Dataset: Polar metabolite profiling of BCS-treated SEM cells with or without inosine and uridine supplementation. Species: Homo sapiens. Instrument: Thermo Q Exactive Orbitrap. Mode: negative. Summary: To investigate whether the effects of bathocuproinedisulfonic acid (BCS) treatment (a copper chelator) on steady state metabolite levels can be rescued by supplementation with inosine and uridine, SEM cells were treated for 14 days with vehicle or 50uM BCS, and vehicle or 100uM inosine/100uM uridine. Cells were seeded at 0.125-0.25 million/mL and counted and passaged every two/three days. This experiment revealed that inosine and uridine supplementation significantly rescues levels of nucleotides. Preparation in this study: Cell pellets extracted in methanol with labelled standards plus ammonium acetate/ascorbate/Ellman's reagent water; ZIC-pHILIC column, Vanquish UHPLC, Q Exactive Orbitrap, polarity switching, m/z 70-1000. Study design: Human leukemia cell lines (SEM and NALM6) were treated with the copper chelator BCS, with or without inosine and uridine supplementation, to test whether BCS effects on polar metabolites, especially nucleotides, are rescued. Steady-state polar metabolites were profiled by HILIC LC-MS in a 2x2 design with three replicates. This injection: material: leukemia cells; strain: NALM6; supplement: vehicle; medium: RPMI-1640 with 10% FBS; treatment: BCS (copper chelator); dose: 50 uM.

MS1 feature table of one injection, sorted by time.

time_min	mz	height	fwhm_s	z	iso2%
13.71	380.047	8.4e4	18	-	-
13.71	100.004	3.3e4	110	-	-
13.71	150.003	3.0e4	24	-	-
13.71	221.083	2.8e4	42	-	-
13.71	537.054	2.4e4	11	-	-
13.73	136.941	3.5e4	10	-	-
13.73	314.887	3.1e4	20	-	-
13.73	155.011	2.5e4	12	-	-
13.73	139.977	2.4e4	13	-	-
13.75	96.960	7.0e5	74	-	-
13.75	271.010	1.0e5	27	-	-
13.75	369.008	6.2e4	16	-	-
13.75	531.976	3.2e4	22	-	-
13.75	280.903	3.0e4	37	-	-
13.75	132.032	3.0e4	52	-	-
13.75	226.182	2.9e4	93	-	-
13.75	173.083	2.7e4	16	-	-
13.77	398.957	3.9e4	170	-	-
13.77	194.941	3.8e4	31	-	-
13.77	152.997	3.7e4	148	-	-
13.77	134.917	3.1e4	20	-	-
13.77	236.912	2.9e4	22	-	-
13.77	426.022	2.6e4	14	-	-
13.77	175.088	2.5e4	31	-	-
13.79	317.015	1.2e5	26	-	-
13.79	347.008	4.0e4	12	-	-
13.79	556.974	3.3e4	14	-	-
13.81	285.025	2.9e5	20	1	-
13.81	335.008	6.2e4	20	-	-
13.81	347.004	5.6e4	18	-	-
13.81	350.034	3.0e4	10	-	-
13.81	463.073	3.0e4	14	-	-
13.81	139.053	2.2e4	24	-	-
13.83	333.047	1.8e5	39	-	-
13.83	405.068	3.6e4	11	-	-
13.83	135.047	2.8e4	12	-	-
13.85	175.018	6.7e4	46	-	-
13.85	182.995	2.8e4	20	-	-
13.85	185.156	2.6e4	14	-	-
13.85	338.975	2.2e4	11	-	-
13.87	394.944	4.6e4	13	-	-
13.87	254.919	3.2e4	17	-	-
13.87	194.047	2.7e4	25	-	-
13.89	541.068	1.0e5	20	-	-
13.89	174.014	4.7e4	72	-	-
13.89	126.987	2.8e4	8	-	-
13.89	276.932	2.7e4	11	-	-
13.89	97.030	2.4e4	14	-	-
13.91	319.013	9.8e4	30	-	-
13.91	315.036	6.9e4	38	-	-
13.91	449.058	2.9e4	30	-	-
13.91	387.057	2.9e4	13	-	-
13.91	126.906	2.3e4	12	-	-
13.93	140.984	3.6e4	16	-	-
13.93	180.031	3.4e4	89	-	-
13.93	218.945	3.3e4	44	-	-
13.93	118.011	3.2e4	51	-	-
13.93	280.983	2.7e4	27	-	-
13.95	562.972	6.7e4	32	-	-
13.95	185.083	3.6e4	71	-	-
13.95	197.997	3.4e4	10	-	-
13.95	108.005	3.4e4	8	-	-
13.95	151.041	3.1e4	41	-	-
13.95	185.119	2.9e4	35	-	-
13.95	121.001	2.9e4	20	-	-
13.97	444.024	4.0e4	14	-	-
13.97	365.975	3.6e4	110	-	-
13.97	243.180	3.1e4	30	-	-
13.97	178.052	2.8e4	19	-	-
13.97	383.968	2.5e4	7	-	-
13.98	123.030	2.2e4	13	-	-
14.00	131.084	1.1e6	11	-	-
14.00	178.061	1.8e5	29	-	-
14.00	175.034	6.7e4	113	-	-
14.02	235.079	1.5e5	32	-	-
14.02	293.054	1.2e5	29	-	-
14.02	347.216	5.4e4	18	-	-
14.02	213.085	4.5e4	29	-	-
14.02	537.978	4.0e4	49	-	-
14.02	427.940	3.3e4	71	-	-
14.02	215.986	3.1e4	32	-	-
14.02	228.000	3.0e4	15	-	-
14.02	521.327	2.7e4	7	-	-
14.02	118.024	2.6e4	25	-	-
14.02	183.000	2.6e4	7	-	-
14.02	184.992	2.5e4	14	-	-
14.02	90.028	2.3e4	17	-	-
14.02	209.977	2.1e4	24	-	-
14.02	101.036	2.0e4	9	-	-
14.04	195.087	4.2e5	29	1	-
14.04	196.977	7.4e4	20	-	-
14.04	175.019	5.8e4	56	-	-
14.04	159.068	4.0e4	54	-	-
14.04	187.062	3.5e4	161	-	-
14.04	152.048	2.6e4	18	-	-
14.04	269.212	2.6e4	14	-	-
14.06	369.198	1.9e5	20	1	-
14.06	188.021	3.6e4	24	-	-
14.06	206.031	3.4e4	65	-	-
14.06	341.073	3.2e4	12	-	-
